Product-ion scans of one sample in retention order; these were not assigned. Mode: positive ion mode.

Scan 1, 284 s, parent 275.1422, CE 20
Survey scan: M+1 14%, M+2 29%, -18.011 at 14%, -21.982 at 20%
275.142;100
229.116;2
217.121;2
215.103;3
197.093;2
197.055;3
175.070;3
165.088;2
165.052;2
163.036;2
159.077;3
155.084;4
141.066;2
139.072;2
131.083;2
131.047;3
113.058;2
105.032;4

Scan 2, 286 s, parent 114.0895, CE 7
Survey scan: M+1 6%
114.148;1
114.128;2
114.090;100

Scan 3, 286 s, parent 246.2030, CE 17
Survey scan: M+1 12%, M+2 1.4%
246.203;57
188.066;8
185.095;3
184.166;3
152.070;4
148.942;3
146.057;6
142.063;2
131.085;2
129.089;7
123.115;6
117.065;2
103.093;13
103.072;5
102.089;100

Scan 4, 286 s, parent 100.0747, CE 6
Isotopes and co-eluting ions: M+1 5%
100.110;4
100.074;100
100.040;2
100.006;1

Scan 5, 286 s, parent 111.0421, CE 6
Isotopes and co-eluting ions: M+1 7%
111.078;13
111.042;100
110.105;1
110.055;2

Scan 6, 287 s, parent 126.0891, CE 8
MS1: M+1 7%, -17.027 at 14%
126.089;100
110.065;3
109.101;1
109.063;20
108.080;1

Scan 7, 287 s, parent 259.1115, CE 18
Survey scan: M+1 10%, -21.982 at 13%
259.111;100
223.126;3
199.073;3
181.098;3
158.972;3
149.058;3
142.997;5
138.051;3
132.088;6
130.083;4
127.051;7
126.091;3
123.114;4
117.066;3
114.983;5
109.061;4
105.032;7
104.045;4

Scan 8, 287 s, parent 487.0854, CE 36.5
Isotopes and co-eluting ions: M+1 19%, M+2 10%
366.067;18
334.089;9
321.081;14
320.079;52
316.084;24
305.086;19
305.058;4
304.085;100
303.070;7
302.069;10
289.093;5
198.057;5
186.052;7
185.049;14
164.928;4
138.051;5
123.065;8
122.057;4

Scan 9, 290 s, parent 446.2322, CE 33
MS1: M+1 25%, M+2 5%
446.235;3
247.132;4
246.129;6
235.124;3
228.117;3
218.112;3
203.108;3
191.077;4
189.074;5
155.998;3
145.047;11
128.104;9
124.991;3
123.114;15
118.063;3
103.093;12
102.089;100
101.020;3

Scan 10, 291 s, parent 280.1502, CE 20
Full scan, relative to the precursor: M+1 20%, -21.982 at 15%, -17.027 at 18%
280.148;100
222.027;21
221.077;30
194.112;19
180.016;21
177.052;20
173.130;31
165.087;24
147.116;18
144.100;33
144.056;19
140.105;21
125.055;17
123.078;25
111.042;36
109.099;21
107.047;18
105.032;20

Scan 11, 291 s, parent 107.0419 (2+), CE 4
110.060;12
109.125;6
109.100;100
109.077;46
105.067;22

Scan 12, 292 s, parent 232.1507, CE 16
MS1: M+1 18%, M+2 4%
232.151;30
203.064;6
201.089;6
173.081;15
169.098;6
159.080;7
158.970;7
153.076;33
152.069;20
147.077;9
139.056;12
138.052;100
132.969;27
125.057;7
122.058;11
116.993;14
107.071;13
105.032;12

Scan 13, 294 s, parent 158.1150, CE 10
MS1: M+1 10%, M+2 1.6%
158.115;100
144.053;5
143.081;1
141.067;3
131.126;1
131.083;8
129.066;4
117.054;2
116.974;1
116.959;1
115.052;3

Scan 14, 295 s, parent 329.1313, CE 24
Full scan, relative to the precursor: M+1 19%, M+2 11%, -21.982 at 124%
329.129;100
271.165;22
252.194;22
235.164;27
235.069;20
197.112;33
185.079;23
184.107;25
179.101;43
177.053;19
175.076;36
155.066;39
146.097;21
133.084;21
133.063;23
121.063;33
118.073;22
109.063;42

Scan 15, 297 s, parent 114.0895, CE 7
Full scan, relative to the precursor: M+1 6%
114.089;100
114.061;2
113.105;1

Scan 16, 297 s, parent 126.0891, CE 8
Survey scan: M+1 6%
126.089;100
109.101;1
109.063;6
102.041;1

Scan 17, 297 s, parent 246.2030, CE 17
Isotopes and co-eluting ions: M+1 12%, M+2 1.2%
246.203;93
209.088;4
188.068;10
187.092;6
146.115;14
146.057;8
144.100;7
144.078;4
140.067;4
132.078;5
129.089;4
129.019;3
128.105;3
123.114;18
109.101;4
106.084;5
102.090;100
101.020;3

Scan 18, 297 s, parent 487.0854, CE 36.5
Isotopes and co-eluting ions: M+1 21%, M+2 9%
366.065;16
335.096;5
333.090;5
321.083;10
320.080;48
317.088;7
316.084;26
307.082;6
306.102;6
305.086;13
304.085;100
302.068;17
291.075;5
198.057;13
185.048;23
135.048;6
123.064;14
122.059;8

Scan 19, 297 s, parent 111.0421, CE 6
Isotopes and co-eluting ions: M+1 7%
111.078;10
111.042;100
110.059;8

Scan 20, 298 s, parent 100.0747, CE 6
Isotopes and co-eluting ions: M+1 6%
100.075;100
100.045;18

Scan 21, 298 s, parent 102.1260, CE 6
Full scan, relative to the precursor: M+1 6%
102.126;100
102.090;15
102.044;1
101.076;2

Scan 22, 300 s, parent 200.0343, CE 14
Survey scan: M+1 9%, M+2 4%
200.034;100
182.024;9
169.016;3
168.062;5
168.006;5
167.000;16
156.063;3
152.069;3
144.045;3
139.056;3
139.006;18
138.052;40
129.065;3
125.045;4
122.057;4
111.060;3
110.003;4
108.041;4

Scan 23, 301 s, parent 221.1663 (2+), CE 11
380.274;20
302.194;20
259.171;9
258.165;66
223.130;7
221.167;73
205.115;4
177.052;6
163.035;4
145.062;5
143.084;5
140.142;19
124.118;5
123.114;99
121.099;6
120.055;6
103.093;5
102.090;100

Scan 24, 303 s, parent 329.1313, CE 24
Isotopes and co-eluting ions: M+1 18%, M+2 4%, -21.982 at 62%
329.132;100
224.910;21
202.176;21
201.050;33
195.134;19
195.026;30
182.929;33
179.067;55
177.093;23
175.070;23
173.125;18
172.128;22
161.093;27
149.052;24
145.099;18
133.084;37
112.990;29
109.061;29

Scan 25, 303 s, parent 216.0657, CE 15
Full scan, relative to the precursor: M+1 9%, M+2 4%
154.078;2
153.076;15
152.068;3
139.056;8
138.053;100
136.037;5
107.071;9

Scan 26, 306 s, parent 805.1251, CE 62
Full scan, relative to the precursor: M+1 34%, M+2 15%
422.058;33
406.057;12
368.037;30
366.914;5
277.011;13
276.038;29
257.978;11
253.989;39
222.020;32
192.061;100
175.058;55
174.048;52

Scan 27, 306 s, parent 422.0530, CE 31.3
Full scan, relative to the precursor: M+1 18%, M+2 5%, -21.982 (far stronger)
358.095;41
350.162;40
345.146;39
290.085;100
248.046;57
207.108;96
192.060;77
177.088;66
175.074;65
162.120;72
159.009;38
136.030;83
135.113;44
125.092;76
123.059;39
122.057;75
121.074;70
119.082;56

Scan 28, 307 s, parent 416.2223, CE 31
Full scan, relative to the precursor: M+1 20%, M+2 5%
416.219;4
298.199;5
242.136;19
217.123;17
216.120;100
203.108;5
202.104;36
176.089;6
160.069;5
159.062;68
145.049;18
144.065;6
128.105;5
123.114;91
115.036;35
110.094;4
102.090;19
101.023;4

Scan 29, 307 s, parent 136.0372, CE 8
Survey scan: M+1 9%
136.037;100
111.062;1
110.058;22
109.050;3
108.042;11
107.040;1
106.062;1

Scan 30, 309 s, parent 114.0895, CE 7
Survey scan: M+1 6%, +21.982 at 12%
114.089;100
114.052;3
113.959;3
113.059;1
113.027;1

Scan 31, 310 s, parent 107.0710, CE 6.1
107.112;1
107.071;100
107.036;1
106.063;30

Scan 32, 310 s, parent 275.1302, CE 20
229.118;30
216.966;7
215.104;11
211.108;28
183.113;36
179.076;9
178.073;9
171.078;28
169.098;15
155.082;34
147.077;7
143.081;6
117.068;11
112.081;7
111.077;12
109.097;8
105.067;11
105.032;100

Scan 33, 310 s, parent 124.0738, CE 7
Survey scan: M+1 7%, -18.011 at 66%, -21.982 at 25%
124.074;100
109.050;4
107.043;1
106.062;2

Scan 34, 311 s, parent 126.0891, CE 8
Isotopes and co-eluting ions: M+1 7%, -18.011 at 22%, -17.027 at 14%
126.089;100
111.029;5
109.062;10
108.044;5
102.044;12

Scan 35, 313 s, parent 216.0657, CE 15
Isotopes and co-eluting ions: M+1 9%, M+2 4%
160.109;3
153.076;14
152.069;3
139.056;5
138.053;100
136.037;3
107.071;7

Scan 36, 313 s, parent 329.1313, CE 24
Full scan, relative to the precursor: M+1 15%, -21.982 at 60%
329.133;100
297.111;9
232.119;21
227.100;9
215.085;15
193.119;14
180.136;19
170.064;16
169.084;19
163.071;13
161.093;41
151.919;31
139.032;32
135.112;15
133.084;20
123.113;8
117.050;15
102.089;38

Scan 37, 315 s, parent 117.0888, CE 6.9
115.052;100
100.964;15

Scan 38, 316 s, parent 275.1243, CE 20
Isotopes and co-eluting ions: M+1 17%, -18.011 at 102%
230.071;9
229.117;15
216.961;4
215.099;5
211.107;28
196.084;4
183.114;16
171.077;14
169.097;8
168.090;6
159.075;5
159.041;5
155.082;16
143.080;5
111.078;11
109.062;8
107.047;10
105.031;100

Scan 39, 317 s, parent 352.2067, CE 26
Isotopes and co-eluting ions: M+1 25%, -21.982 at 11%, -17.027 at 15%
332.098;33
286.056;23
239.100;26
235.121;19
229.079;21
227.083;20
217.069;18
183.113;38
179.101;24
171.078;52
169.098;18
138.051;100
125.057;45
111.043;20
110.056;67
108.043;91
105.032;43
103.037;28

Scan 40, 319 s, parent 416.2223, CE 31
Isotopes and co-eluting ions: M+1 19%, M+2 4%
335.095;9
242.133;11
217.125;10
216.119;100
203.104;6
202.103;28
197.049;5
186.051;7
185.049;18
168.063;31
159.063;49
145.046;43
126.053;5
123.115;85
123.075;7
115.036;35
102.090;21
100.046;7

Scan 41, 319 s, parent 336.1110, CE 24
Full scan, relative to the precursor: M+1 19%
336.110;100
322.086;2
321.086;14
320.081;10
306.066;7
304.083;4
303.077;16
302.065;2
292.086;5
291.075;2
278.069;4
274.074;15
269.110;6
198.057;10
185.049;7
138.051;5
123.079;2
105.032;2

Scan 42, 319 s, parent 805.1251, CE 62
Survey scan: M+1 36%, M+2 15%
722.629;27
582.734;8
422.047;41
391.971;42
386.001;28
382.834;39
290.106;9
290.084;41
240.000;17
225.063;44
222.014;52
192.057;100
175.060;17

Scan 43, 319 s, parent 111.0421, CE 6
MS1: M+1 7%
111.042;100
109.052;1

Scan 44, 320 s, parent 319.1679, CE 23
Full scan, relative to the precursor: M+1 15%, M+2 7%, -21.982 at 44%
319.168;100
287.084;3
252.071;3
218.124;5
210.082;3
208.129;3
199.108;5
176.089;3
168.068;4
166.077;5
137.054;3
125.057;5
124.084;3
116.104;4
115.050;4
105.031;7
103.094;3
102.089;5

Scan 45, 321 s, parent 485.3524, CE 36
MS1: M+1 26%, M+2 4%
485.353;2
302.191;4
184.166;4
128.104;3
123.115;9
103.093;2
102.090;100

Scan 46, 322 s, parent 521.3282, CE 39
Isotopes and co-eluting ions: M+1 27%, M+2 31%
485.352;12
302.192;9
184.166;5
128.105;7
123.114;11
103.093;4
102.090;100

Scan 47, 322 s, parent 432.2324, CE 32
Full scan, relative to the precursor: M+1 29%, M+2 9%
199.103;3
183.061;3
179.068;4
152.996;5
139.039;6
135.077;8
130.054;3
129.068;3
129.049;3
123.113;5
121.063;34
119.047;6
115.035;5
111.043;6
107.042;3
106.072;6
105.068;100
103.093;4

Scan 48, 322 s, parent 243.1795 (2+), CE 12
425.302;3
424.301;6
303.194;4
302.191;34
243.180;38
215.103;2
185.093;4
183.116;2
169.099;5
128.104;6
127.023;3
124.117;2
123.114;35
105.032;10
103.093;4
102.090;100

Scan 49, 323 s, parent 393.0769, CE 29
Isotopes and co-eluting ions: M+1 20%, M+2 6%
391.189;9
335.099;7
334.096;10
321.081;16
320.079;79
316.085;16
306.096;8
305.086;14
304.084;100
292.084;17
289.098;11
284.098;9
198.058;10
185.047;22
150.052;7
146.113;9
138.052;7
102.090;9

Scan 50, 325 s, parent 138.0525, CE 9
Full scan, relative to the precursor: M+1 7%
138.053;100
136.037;20
110.059;2
109.097;1
109.053;1
108.043;2
107.083;1
105.067;1

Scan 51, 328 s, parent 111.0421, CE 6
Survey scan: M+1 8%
111.078;10
111.042;100
110.102;5
110.077;5
110.058;19

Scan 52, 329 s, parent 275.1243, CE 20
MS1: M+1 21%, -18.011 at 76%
232.066;8
231.071;5
230.069;41
229.119;6
215.104;5
187.108;5
183.113;6
171.116;7
171.078;6
169.098;6
159.076;5
157.100;5
155.082;9
143.082;5
129.066;6
125.092;6
111.077;6
105.032;100

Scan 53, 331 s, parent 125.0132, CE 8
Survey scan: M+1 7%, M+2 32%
125.013;100
102.044;1

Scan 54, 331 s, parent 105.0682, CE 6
105.068;100
103.054;11

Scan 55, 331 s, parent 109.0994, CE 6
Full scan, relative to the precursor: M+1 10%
109.099;100
107.080;2
106.072;2

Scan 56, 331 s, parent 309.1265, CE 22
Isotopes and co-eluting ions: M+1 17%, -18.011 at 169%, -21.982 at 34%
309.125;18
291.118;4
231.098;38
209.114;7
204.108;3
203.103;24
186.098;3
185.090;4
174.059;7
173.056;34
169.120;4
157.096;3
130.076;3
125.056;3
111.041;9
107.044;4
106.035;7
105.032;100

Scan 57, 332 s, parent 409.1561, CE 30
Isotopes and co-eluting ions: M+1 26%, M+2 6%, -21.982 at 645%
409.156;100
328.188;15
297.130;12
286.079;14
253.096;15
242.050;15
221.079;10
212.135;11
208.119;16
181.082;24
180.082;18
173.091;12
163.071;13
161.058;12
155.088;12
151.057;16
141.091;14
123.113;21

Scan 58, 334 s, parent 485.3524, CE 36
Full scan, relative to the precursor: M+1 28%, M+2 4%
302.192;3
128.104;2
124.118;3
123.115;14
103.093;3
102.090;100

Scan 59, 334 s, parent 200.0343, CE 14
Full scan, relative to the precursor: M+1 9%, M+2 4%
200.034;100
185.013;5
183.027;3
182.026;10
181.014;3
168.062;8
167.001;17
159.075;3
156.008;5
152.067;4
144.919;2
143.994;3
142.119;3
139.007;15
138.053;37
137.998;3
126.123;3
110.059;8

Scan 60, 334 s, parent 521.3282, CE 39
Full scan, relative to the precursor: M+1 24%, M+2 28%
486.358;3
485.351;15
424.301;4
302.192;11
128.106;8
123.114;17
103.094;3
102.089;100

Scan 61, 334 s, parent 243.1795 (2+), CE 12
424.295;4
303.193;5
302.192;41
243.179;53
211.060;2
184.165;2
183.112;5
171.079;2
169.095;5
148.042;2
142.997;3
128.105;2
124.118;5
123.114;48
116.113;2
105.031;11
103.093;11
102.089;100

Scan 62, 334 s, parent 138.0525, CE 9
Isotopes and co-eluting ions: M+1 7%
138.052;100
136.037;23
119.021;1
110.105;2
110.058;1
109.098;5

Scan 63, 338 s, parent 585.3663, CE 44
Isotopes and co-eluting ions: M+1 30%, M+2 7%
324.212;2
284.181;3
202.104;18
184.165;3
166.156;3
145.045;6
128.105;6
123.114;16
102.090;100

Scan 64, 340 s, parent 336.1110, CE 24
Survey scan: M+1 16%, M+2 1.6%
336.111;100
321.086;11
320.081;6
306.062;6
304.083;3
303.076;10
302.067;4
292.082;6
285.104;1
278.068;4
274.073;9
269.113;3
198.057;6
185.049;2
138.052;4
124.037;2
122.052;6
105.031;2

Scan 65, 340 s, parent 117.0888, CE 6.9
115.052;100

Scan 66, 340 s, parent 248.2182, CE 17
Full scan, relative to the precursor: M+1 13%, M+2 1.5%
132.970;3
107.088;2
106.084;100

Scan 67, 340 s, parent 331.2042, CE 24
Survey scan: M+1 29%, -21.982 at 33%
331.204;100
318.065;1
225.157;1
198.146;1
181.011;1
179.101;1
173.057;1
166.080;1
164.055;1
149.132;1
149.056;1
147.077;1
145.045;1
129.066;1
125.058;1
124.975;1
121.063;1
105.032;1

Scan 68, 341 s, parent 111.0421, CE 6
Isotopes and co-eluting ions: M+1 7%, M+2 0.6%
111.078;9
111.042;100
110.099;3
110.070;3
110.059;6

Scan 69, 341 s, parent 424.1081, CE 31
367.069;27
366.067;100
336.021;10
335.048;23
334.038;13
333.087;20
321.081;8
320.079;26
319.073;6
318.062;11
307.084;7
305.089;7
304.084;34
302.070;9
294.072;7
293.068;18
182.023;10
122.056;7

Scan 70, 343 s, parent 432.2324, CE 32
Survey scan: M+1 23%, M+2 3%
135.076;3
130.052;2
129.068;3
129.054;5
121.062;19
113.056;2
111.041;11
106.071;3
105.068;100
103.050;5
101.058;2

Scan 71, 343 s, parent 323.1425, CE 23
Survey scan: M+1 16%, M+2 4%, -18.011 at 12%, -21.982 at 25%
323.141;100
226.187;25
210.167;16
209.159;66
197.094;12
179.081;75
178.073;40
170.065;19
155.075;14
141.066;21
128.067;16
127.082;42
121.027;13
114.089;48
113.106;53
111.077;15
105.068;13
105.032;74

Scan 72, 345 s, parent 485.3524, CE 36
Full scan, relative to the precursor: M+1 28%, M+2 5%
485.352;3
424.300;2
385.264;4
324.213;3
302.211;2
302.190;5
202.104;9
184.167;21
128.105;3
123.115;6
103.092;5
102.090;100

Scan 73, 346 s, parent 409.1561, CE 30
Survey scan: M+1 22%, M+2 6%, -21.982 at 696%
409.157;100
351.174;12
289.098;14
279.096;10
225.122;14
197.093;16
185.089;7
183.099;10
172.023;7
168.081;12
161.058;7
145.099;8
115.054;14
112.074;9
109.060;6
106.073;7
105.071;11
105.032;16

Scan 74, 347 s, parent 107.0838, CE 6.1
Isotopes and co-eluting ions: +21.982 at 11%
107.083;100
105.068;17

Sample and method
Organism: Homo sapiens
Instrument: Agilent 6550 QTOF
Method: RPLC positive mode
Clinical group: unexplained infertility
Material: follicular fluid
Run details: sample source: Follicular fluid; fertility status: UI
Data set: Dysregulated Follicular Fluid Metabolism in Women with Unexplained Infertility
